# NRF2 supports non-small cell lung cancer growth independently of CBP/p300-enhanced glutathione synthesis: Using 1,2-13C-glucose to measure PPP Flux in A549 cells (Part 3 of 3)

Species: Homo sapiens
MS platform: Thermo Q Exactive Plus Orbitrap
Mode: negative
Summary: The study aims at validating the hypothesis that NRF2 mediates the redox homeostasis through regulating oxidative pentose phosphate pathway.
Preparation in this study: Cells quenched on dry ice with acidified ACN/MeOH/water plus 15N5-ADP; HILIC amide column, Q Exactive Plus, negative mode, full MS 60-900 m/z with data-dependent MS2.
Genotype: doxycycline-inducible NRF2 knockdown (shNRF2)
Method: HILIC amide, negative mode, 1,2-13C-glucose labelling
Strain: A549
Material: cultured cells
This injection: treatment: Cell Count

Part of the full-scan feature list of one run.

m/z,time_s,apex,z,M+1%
61.226,278,9.7e5,-,-
386.779,278,8.4e5,-,-
294.991,278,7.7e5,-,-
879.045,278,7.7e5,-,-
79.450,278,7.4e5,-,-
468.699,278,5.4e5,-,-
101.023,278,5.3e5,-,-
468.009,278,4.7e5,-,-
566.035,278,4.7e5,-,-
221.999,278,4.5e5,-,-
797.043,278,3.7e6,-,-
318.018,278,3.6e6,1,23
400.022,278,3.0e6,1,20
564.028,278,2.2e6,-,-
646.031,278,1.3e6,-,-
141.029,278,1.1e6,-,-
305.000,278,5.9e5,-,-
304.003,278,4.6e5,-,-
156.990,278,4.4e5,-,-
214.033,279,1.8e6,-,-
305.042,279,1.5e6,-,-
523.001,279,1.5e6,-,-
223.031,279,7.4e5,-,-
99.008,279,5.3e5,-,-
567.007,279,5.2e5,-,-
728.034,279,9.3e5,-,-
222.912,279,7.2e5,-,-
95.980,279,5.2e5,-,-
223.129,279,4.7e5,-,-
387.278,279,5.0e5,-,-
692.973,280,1.5e6,-,-
305.199,280,6.7e5,-,-
632.953,280,2.9e6,-,-
714.956,280,2.4e6,-,-
447.968,280,2.0e6,-,-
550.949,280,1.7e6,-,-
796.959,280,1.3e6,-,-
591.951,280,1.0e6,-,-
596.955,280,7.6e5,-,-
140.963,280,4.9e6,-,-
